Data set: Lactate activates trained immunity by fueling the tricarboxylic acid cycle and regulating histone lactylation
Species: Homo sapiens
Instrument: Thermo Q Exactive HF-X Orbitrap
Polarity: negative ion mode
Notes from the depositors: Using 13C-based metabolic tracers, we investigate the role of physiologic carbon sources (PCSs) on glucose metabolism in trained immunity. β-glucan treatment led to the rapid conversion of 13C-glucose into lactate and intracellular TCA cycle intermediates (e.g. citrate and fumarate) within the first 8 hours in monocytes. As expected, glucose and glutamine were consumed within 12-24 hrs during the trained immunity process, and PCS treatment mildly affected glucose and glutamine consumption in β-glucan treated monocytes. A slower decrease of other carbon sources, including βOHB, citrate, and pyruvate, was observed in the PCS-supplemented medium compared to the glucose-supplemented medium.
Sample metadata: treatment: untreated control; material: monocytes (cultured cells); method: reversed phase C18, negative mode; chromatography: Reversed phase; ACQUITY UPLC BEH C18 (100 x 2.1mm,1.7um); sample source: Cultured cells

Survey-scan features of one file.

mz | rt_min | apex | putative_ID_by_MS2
848.5518 | 12.27 | 1.1e5 |
814.5458 | 12.27 | 9.9e4 |
748.4988 | 12.27 | 6.7e4 |
864.5424 | 12.27 | 6.0e4 |
838.5318 | 12.27 | 5.5e4 |
875.5189 | 12.27 | 4.5e4 |
894.5909 | 12.27 | 3.5e4 |
744.5499 | 12.29 | 6.1e4 |
942.5549 | 12.32 | 5.5e5 |
733.4859 | 12.32 | 1.4e5 |
841.5091 | 12.32 | 1.1e5 | PG 42:10, C48H75O10P [M-H]-
1010.5407 | 12.32 | 9.1e4 |
800.5290 | 12.32 | 8.6e4 |
883.5391 | 12.32 | 5.4e4 |
766.5096 | 12.32 | 5.4e4 |
864.5829 | 12.35 | 6.7e5 | PC 39:6, C47H82NO8P [M+HCOO]-
836.5517 | 12.35 | 4.0e5 | PC 37:6, C45H78NO8P [M+HCOO]-
822.5346 | 12.35 | 3.5e5 |
643.4395 | 12.35 | 8.1e4 |
802.5082 | 12.35 | 7.0e4 |
932.5685 | 12.35 | 5.8e4 |
707.5626 | 12.35 | 4.3e4 |
789.6178 | 12.35 | 4.1e4 |
735.5673 | 12.35 | 3.4e4 |
865.5093 | 12.38 | 1.8e5 |
793.5081 | 12.38 | 7.4e4 |
924.5798 | 12.38 | 5.1e4 |
820.5187 | 12.42 | 8.8e4 |
910.5867 | 12.42 | 6.4e4 |
820.5698 | 12.42 | 3.3e4 |
830.5961 | 12.45 | 4.2e6 | PC 36:2, C44H84NO8P [M+HCOO]-
722.5175 | 12.45 | 1.9e6 | C41H74NO7P [M-H]-
898.5847 | 12.45 | 4.1e5 | C46H86NNaO12P-
817.5078 | 12.45 | 3.8e5 | PG 40:8, C46H75O10P [M-H]-
824.5503 | 12.45 | 1.8e5 | PC 36:5, C44H78NO8P [M+HCOO]-
790.5063 | 12.45 | 1.2e5 | C42H74NNaO9P-
966.5733 | 12.45 | 9.8e4 |
798.5348 | 12.45 | 9.1e4 |
866.5616 | 12.45 | 5.9e4 |
762.5700 | 12.45 | 4.9e4 |
911.5694 | 12.45 | 3.7e4 |
770.5778 | 12.45 | 3.3e4 |
769.5083 | 12.48 | 2.5e5 |
830.5014 | 12.48 | 4.4e4 |
777.5495 | 12.48 | 3.7e4 |
762.5146 | 12.51 | 9.5e5 | PE 38:6, C43H74NO8P [M-H]-
871.5401 | 12.51 | 2.7e5 | PI 37:4, C46H81O13P [M-H]-
812.5501 | 12.51 | 1.8e5 |
878.5591 | 12.51 | 9.1e4 |
810.5709 | 12.54 | 1.1e6 | C44H80NO7P [M+HCOO]-
828.5811 | 12.54 | 5.3e5 |
764.5311 | 12.54 | 3.7e5 |
840.5227 | 12.54 | 3.4e5 | C46H76NNaO9P-
908.5084 | 12.54 | 6.5e4 |
744.5014 | 12.54 | 5.6e4 |
772.4924 | 12.54 | 4.7e4 |
899.5703 | 12.57 | 6.4e4 |
772.5340 | 12.59 | 7.5e6 | C45H75NO7P-
748.5355 | 12.59 | 3.2e5 |
918.5530 | 12.59 | 2.3e5 | C48H82NNaO12P-
793.5081 | 12.59 | 9.1e4 |
778.5083 | 12.59 | 6.6e4 |
842.5303 | 12.59 | 4.2e4 |
901.5505 | 12.59 | 3.9e4 |
780.5595 | 12.59 | 3.7e4 |
850.5665 | 12.61 | 3.1e6 | PC 38:6, C46H80NO8P [M+HCOO]-
771.5245 | 12.61 | 1.3e5 |
751.5354 | 12.61 | 3.6e4 |
772.5009 | 12.63 | 3.4e4 |
788.5292 | 12.65 | 2.1e5 | C45H76NO8P [M-H]-
817.5074 | 12.65 | 2.0e5 | PG 40:8, C46H75O10P [M-H]-
919.5564 | 12.65 | 1.2e5 |
760.4984 | 12.65 | 7.2e4 |
709.4862 | 12.65 | 5.4e4 |
673.4864 | 12.65 | 4.1e4 |
890.5602 | 12.65 | 3.6e4 |
852.5813 | 12.67 | 1.2e6 | PC 38:5, C46H82NO8P [M+HCOO]-
860.5872 | 12.67 | 5.4e5 |
792.5604 | 12.67 | 2.8e5 | PE 40:5, C45H80NO8P [M-H]-
701.5174 | 12.67 | 2.7e5 |
800.5492 | 12.67 | 7.4e4 |
949.5285 | 12.67 | 6.1e4 |
799.5553 | 12.67 | 4.9e4 |
928.5733 | 12.67 | 4.6e4 |
924.5654 | 12.67 | 4.3e4 |
986.5409 | 12.67 | 4.2e4 |
804.5603 | 12.67 | 3.6e4 |
774.5142 | 12.69 | 1.3e5 |
752.5301 | 12.69 | 7.4e4 |
921.5724 | 12.69 | 7.1e4 |
769.5081 | 12.71 | 2.3e5 | PG 36:4, C42H75O10P [M-H]-
839.5971 | 12.71 | 4.9e4 |
802.5439 | 12.73 | 5.2e4 |
867.5243 | 12.73 | 5.2e4 |
836.5880 | 12.77 | 1.7e6 | C47H83NO9P-
920.5690 | 12.77 | 1.3e5 | C48H84NNaO12P-
885.5556 | 12.77 | 8.1e4 |
856.5561 | 12.77 | 5.0e4 |
847.5404 | 12.77 | 4.4e4 |
747.5011 | 12.79 | 3.8e6 | C43H72O8P-
